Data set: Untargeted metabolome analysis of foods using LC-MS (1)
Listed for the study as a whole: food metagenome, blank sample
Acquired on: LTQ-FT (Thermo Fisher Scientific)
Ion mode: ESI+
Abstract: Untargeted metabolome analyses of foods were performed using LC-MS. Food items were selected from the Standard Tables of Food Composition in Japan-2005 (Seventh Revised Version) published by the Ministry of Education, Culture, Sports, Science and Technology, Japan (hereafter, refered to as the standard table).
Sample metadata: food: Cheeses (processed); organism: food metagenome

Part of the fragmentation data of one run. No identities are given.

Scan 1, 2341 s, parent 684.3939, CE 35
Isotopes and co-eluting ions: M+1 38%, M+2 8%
213.116:3 230.118:34 243.029:7 342.132:6 356.198:19 427.254:22 455.170:100 552.397:4 667.424:3

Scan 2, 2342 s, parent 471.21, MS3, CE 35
226.068:9 228.186:15 243.985:58 322.032:12 339.090:6 340.159:13 341.119:9 342.272:4 358.161:100 385.313:6 425.359:7 426.318:8 435.458:8 436.301:22 437.276:4 443.198:55 453.369:60 454.253:95

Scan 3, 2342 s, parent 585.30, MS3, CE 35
226.135:9 244.128:28 324.097:13 341.170:100 425.140:11 435.313:9 452.232:16 453.124:62 454.308:12 470.356:20 471.240:32 522.378:24 539.375:38 540.402:44 549.324:20 550.271:35 567.415:60 568.429:46

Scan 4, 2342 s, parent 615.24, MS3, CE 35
243.070:6 258.979:18 261.123:6 354.080:20 355.100:5 372.177:19 373.213:10 439.118:5 465.107:9 467.235:18 468.162:8 483.078:99 484.155:39 569.331:10 578.234:17 586.225:9 596.249:100 597.356:39

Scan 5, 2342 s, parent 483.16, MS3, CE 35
224.926:10 241.088:32 259.140:100 354.068:24 437.238:3 438.308:4 455.031:4 465.149:27

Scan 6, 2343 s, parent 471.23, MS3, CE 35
226.036:11 228.070:11 244.052:46 322.162:12 339.028:5 340.189:6 341.142:9 358.077:94 367.116:5 385.297:8 408.267:6 425.378:5 426.230:10 435.351:5 436.243:20 443.182:53 453.262:44 454.327:100

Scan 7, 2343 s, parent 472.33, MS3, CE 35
226.990:6 228.065:19 229.258:16 244.175:40 245.069:27 341.281:14 342.181:11 358.143:51 359.143:96 385.410:7 386.114:7 425.979:13 427.245:14 436.142:10 437.285:22 444.305:69 454.253:59 455.300:100

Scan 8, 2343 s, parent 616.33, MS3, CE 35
227.006:5 261.049:6 319.243:3 354.947:7 356.258:15 373.303:5 374.005:17 424.194:7 457.089:5 469.304:12 484.218:23 485.275:47 487.134:4 553.177:7 580.258:9 588.417:24 596.241:7 598.351:100

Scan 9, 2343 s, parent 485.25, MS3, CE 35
214.360:7 225.009:14 226.994:7 241.054:50 242.304:29 243.137:38 259.284:55 260.089:100 261.188:95 353.945:14 355.607:16 356.301:7 437.257:10 439.276:18 440.499:5 457.114:9 467.050:73 467.790:6

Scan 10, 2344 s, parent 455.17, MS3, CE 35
213.068:7 243.219:10 324.165:9 326.009:4 342.196:33 356.187:52 410.264:6 427.214:100 437.174:11

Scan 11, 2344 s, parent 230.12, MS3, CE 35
116.030:6 133.007:40 211.997:11 213.126:100

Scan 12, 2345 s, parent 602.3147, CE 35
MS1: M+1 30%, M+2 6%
244.088:5 358.181:7 359.208:5 443.260:7 454.238:6 471.240:100 472.217:34 584.279:8 585.291:22 586.342:8

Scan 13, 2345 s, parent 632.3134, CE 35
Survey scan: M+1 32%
241.061:11 243.166:15 259.072:20 260.079:20 261.191:20 354.080:13 355.136:19 356.273:16 372.245:14 373.171:24 374.229:22 483.235:22 484.260:44 485.211:90 502.302:35 503.318:79 598.180:54 616.178:100

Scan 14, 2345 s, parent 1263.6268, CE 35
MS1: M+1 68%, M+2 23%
516.187:6 601.365:12 632.369:37 694.389:14 700.057:21 734.301:6 818.104:20 864.477:4 1035.582:19 1071.112:39 1117.432:10 1147.922:8 1150.711:8 1165.637:100 1244.643:11

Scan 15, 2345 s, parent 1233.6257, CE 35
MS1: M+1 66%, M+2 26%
485.940:100 602.518:37 609.423:4 632.741:7 697.476:13 939.809:15 1114.134:37 1134.287:14 1143.376:8 1192.717:19

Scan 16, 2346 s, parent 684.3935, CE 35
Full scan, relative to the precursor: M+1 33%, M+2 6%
230.097:32 242.981:7 329.282:3 342.092:6 356.087:19 427.292:23 455.261:100 552.314:4 667.441:4

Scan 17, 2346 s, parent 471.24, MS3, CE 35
226.077:8 228.088:13 244.046:58 322.268:8 339.206:8 340.100:5 341.168:7 357.645:11 358.255:83 385.300:8 419.312:9 425.209:8 426.136:8 435.258:5 436.319:23 443.294:40 453.211:30 454.338:100

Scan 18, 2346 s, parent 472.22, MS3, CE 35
226.081:11 228.254:20 244.069:48 245.167:25 322.215:16 340.257:25 341.260:11 358.189:42 359.222:60 386.227:13 420.186:16 427.415:20 436.946:35 443.473:12 444.363:55 453.212:17 454.260:84 455.235:100

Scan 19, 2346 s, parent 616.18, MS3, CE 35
259.365:16 354.164:9 355.028:22 356.285:8 372.139:14 440.392:8 466.290:12 467.224:8 468.700:18 484.058:56 485.140:70 486.150:11 551.254:12 570.252:9 580.450:10 588.342:14 597.201:42 598.207:100

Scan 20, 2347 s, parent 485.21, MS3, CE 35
226.305:4 227.034:4 240.996:35 242.165:29 243.114:41 259.135:77 260.236:100 261.245:89 353.987:5 355.222:16 356.034:38 356.703:3 438.395:6 439.122:9 465.028:4 467.060:58 474.162:12

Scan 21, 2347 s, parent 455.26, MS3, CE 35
185.135:4 197.234:4 213.060:11 242.973:12 326.068:6 342.149:35 356.137:57 409.248:3 410.268:4 427.223:100 437.308:4

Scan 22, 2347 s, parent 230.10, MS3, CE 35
69.936:8 115.857:4 132.980:26 212.068:10 213.119:100

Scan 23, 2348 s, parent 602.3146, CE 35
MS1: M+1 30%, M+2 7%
244.093:5 358.115:7 359.202:3 443.182:7 454.186:4 471.230:100 472.339:19 584.277:9 585.302:21 586.418:5

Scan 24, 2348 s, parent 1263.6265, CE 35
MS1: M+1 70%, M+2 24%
425.960:14 445.278:28 607.203:15 632.286:32 636.802:20 678.497:25 785.766:29 939.712:22 1014.827:50 1069.280:80 1070.682:18 1165.479:100 1166.115:90 1176.231:30 1185.004:81 1214.370:15 1245.668:46 1248.766:13

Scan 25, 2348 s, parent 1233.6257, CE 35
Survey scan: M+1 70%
471.430:11 602.503:96 603.510:35 739.960:33 891.365:20 1041.349:38 1102.482:17 1129.838:6 1140.270:100 1184.571:28 1216.478:50

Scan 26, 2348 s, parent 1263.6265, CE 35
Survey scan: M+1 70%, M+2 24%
483.208:5 501.274:3 614.256:5 632.359:100

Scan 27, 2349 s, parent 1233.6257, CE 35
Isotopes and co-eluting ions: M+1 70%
443.235:5 471.334:14 483.306:5 585.410:4 602.262:100 632.251:39 1217.990:4

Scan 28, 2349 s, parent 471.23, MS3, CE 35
226.166:9 228.167:16 244.114:49 322.173:7 339.176:5 340.171:8 341.262:10 357.499:16 358.199:77 367.267:4 419.278:5 425.411:5 426.227:5 435.253:4 436.228:20 443.193:55 453.240:48 454.360:100

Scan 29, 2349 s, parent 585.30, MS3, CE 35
244.067:15 324.241:23 340.079:15 341.156:84 407.247:17 425.551:10 453.333:39 454.200:15 471.289:26 472.411:18 522.372:25 539.255:45 540.391:54 549.427:14 550.365:46 556.421:11 567.174:100 568.355:63

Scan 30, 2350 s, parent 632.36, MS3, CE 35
205.177:29 224.919:21 231.231:8 241.265:9 259.332:44 261.106:12 324.025:13 326.137:24 372.391:14 387.581:18 390.313:8 465.205:17 483.002:100 485.663:8 501.219:22 585.671:21 596.394:17 614.523:40

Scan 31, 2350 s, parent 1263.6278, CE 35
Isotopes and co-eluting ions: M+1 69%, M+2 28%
428.250:6 634.070:10 635.319:9 641.373:24 678.505:5 679.215:14 972.665:12 1149.239:7 1164.619:56 1165.542:100 1244.696:58 1245.703:17

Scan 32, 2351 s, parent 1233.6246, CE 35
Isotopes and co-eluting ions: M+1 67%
569.048:45 590.419:50 626.415:38 665.280:52 713.554:37 714.411:12 746.684:26 760.726:14 805.068:42 965.672:23 1023.741:20 1125.749:29 1159.286:12 1172.955:100 1214.893:36

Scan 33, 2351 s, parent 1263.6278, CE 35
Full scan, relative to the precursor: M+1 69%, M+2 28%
483.228:5 501.146:5 614.393:4 632.327:100 1069.659:5 1245.229:4

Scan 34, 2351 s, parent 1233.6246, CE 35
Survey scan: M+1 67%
471.242:25 584.418:5 585.388:7 602.231:100 614.354:5 632.242:31

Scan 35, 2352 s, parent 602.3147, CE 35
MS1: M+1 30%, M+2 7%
244.090:4 245.141:3 358.125:6 359.194:8 360.223:3 443.321:3 444.270:8 454.240:3 455.184:6 471.371:42 472.292:100 473.240:15 568.316:6 585.307:13 586.294:28 587.325:5

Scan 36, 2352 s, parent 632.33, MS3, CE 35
195.041:5 197.161:5 241.083:10 243.159:18 259.116:58 260.942:11 354.262:27 372.268:50 390.147:19 465.107:9 483.219:100 501.226:69 519.306:4 578.400:11 585.778:8 586.479:3 596.295:35 614.360:70

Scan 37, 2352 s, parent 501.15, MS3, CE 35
147.797:10 214.063:6 240.998:38 242.776:17 259.223:30 354.151:28 370.280:6 455.553:11 465.187:38 483.057:100

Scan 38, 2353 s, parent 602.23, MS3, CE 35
341.343:17 367.561:11 470.956:63 471.591:100

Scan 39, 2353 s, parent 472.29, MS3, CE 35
227.089:9 228.172:10 229.174:8 244.016:30 245.088:28 323.282:7 340.271:7 341.223:11 342.135:7 358.138:33 359.234:60 386.202:6 426.266:6 427.310:15 437.242:22 444.163:60 454.264:51 455.321:100

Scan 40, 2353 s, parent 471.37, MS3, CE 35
226.018:11 228.041:16 244.142:58 245.209:12 322.231:14 340.291:9 341.174:13 357.361:15 358.145:80 359.333:22 385.225:8 435.510:9 436.321:11 437.275:17 443.200:46 453.274:37 454.249:100 455.350:50

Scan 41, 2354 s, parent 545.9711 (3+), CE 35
268.053:5 339.239:5 367.258:5 414.191:15 480.355:10 522.046:23 527.230:6 570.358:4 577.338:3 579.058:63 627.025:4 635.624:100 685.136:94 741.735:40

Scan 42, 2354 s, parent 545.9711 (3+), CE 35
268.087:6 339.207:7 367.207:9 386.261:4 414.098:17 452.379:4 480.336:11 495.014:5 522.093:23 527.271:7 579.066:71 579.993:6 635.465:82 636.091:52 685.223:100 686.055:11 741.493:23 742.158:28

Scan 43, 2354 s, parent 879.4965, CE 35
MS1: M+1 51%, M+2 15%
451.287:7 536.462:7 546.429:39 549.518:7 564.368:100 654.465:8 746.586:3 774.499:18 861.508:6

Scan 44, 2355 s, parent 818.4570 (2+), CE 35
480.229:14 577.405:17 644.526:71 685.193:31 752.788:41 761.719:21 800.862:22 801.500:22 809.975:70 992.508:25 993.439:15 1025.658:18 1042.648:100 1043.610:42 1139.750:23 1156.669:60 1157.668:22 1269.720:18

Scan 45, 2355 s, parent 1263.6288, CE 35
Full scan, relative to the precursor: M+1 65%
483.312:5 501.328:4 614.521:6 632.277:100 1166.706:4 1245.604:6

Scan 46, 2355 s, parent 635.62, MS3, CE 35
455.961:3 513.656:13 522.028:100 560.611:6 569.546:10 570.786:4 578.986:3 618.566:4 626.526:7 627.167:26

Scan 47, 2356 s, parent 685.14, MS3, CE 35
473.459:11 504.122:10 513.336:37 521.937:67 522.625:5 561.735:7 570.477:48 578.904:88 579.525:33 619.158:38 627.902:30 635.755:10 640.772:7 644.511:32 645.643:13 667.654:13 676.452:100 677.094:21

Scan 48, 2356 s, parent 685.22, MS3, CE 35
289.278:8 513.258:29 521.900:56 522.692:11 561.674:15 562.445:10 570.629:40 578.841:52 579.474:29 610.148:21 618.951:34 619.579:12 627.544:28 635.624:12 644.560:36 668.231:11 676.438:100 677.392:20

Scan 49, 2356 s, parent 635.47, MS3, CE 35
228.006:4 399.283:5 455.978:5 473.601:3 513.371:15 514.105:4 522.031:100 560.956:4 569.459:9 570.072:8 578.589:8 579.485:5 618.440:7 626.867:32 627.645:8

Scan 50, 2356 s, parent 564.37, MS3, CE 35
226.192:7 339.306:6 434.333:4 436.366:3 451.340:11 536.405:11 546.419:100

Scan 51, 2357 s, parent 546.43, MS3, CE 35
165.204:4 195.116:4 207.270:8 209.079:14 224.282:6 265.417:4 278.143:7 294.946:8 303.372:3 305.999:7 321.290:100 322.333:13 323.165:22 340.099:7 357.459:4 418.028:14 528.511:21 529.361:28

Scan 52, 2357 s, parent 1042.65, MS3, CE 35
529.589:3 626.391:4 627.556:5 644.430:23 868.530:4 875.558:3 910.738:10 928.729:21 1008.789:4 1025.617:100

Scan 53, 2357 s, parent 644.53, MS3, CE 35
470.458:5 477.312:4 512.641:6 513.706:7 515.535:19 531.686:7 593.628:3 609.655:20 610.508:8 626.496:85 627.508:100 628.551:4

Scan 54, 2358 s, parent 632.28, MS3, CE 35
197.096:7 225.162:18 241.229:27 259.010:100 261.017:14 354.150:35 372.195:37 390.593:16 437.366:4 465.358:14 483.136:87 485.479:12 501.140:50 569.520:7 586.242:7 596.301:62 614.205:31

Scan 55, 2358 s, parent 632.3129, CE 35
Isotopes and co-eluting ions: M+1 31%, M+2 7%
224.991:9 241.023:14 243.183:11 259.063:38 261.141:9 354.115:29 372.176:39 390.233:17 437.306:4 455.110:7 465.164:11 483.214:100 501.204:76 568.045:7 578.232:5 586.251:6 596.226:42 614.225:84

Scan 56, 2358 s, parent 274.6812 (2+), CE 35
85.975:3 166.101:6 199.024:19 227.119:29 322.237:100 323.302:10 383.435:10 401.467:4 435.388:90 436.368:11

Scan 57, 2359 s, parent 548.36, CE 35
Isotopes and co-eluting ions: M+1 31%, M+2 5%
199.130:3 227.047:5 305.203:26 366.402:12 383.369:34 401.339:100 513.418:31 530.508:4 531.386:18

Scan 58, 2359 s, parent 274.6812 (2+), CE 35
85.991:3 166.035:6 199.072:26 200.120:4 227.002:34 228.151:4 322.236:100 323.249:19 383.352:10 435.378:93 436.475:21

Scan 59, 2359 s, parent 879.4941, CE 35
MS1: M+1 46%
434.262:4 451.241:7 536.421:8 546.400:44 549.451:8 564.426:100 654.462:7 746.668:3 774.505:17 861.516:4

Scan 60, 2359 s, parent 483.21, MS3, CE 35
225.068:6 241.100:39 259.110:100 354.170:14 437.340:3 438.027:5 465.225:26
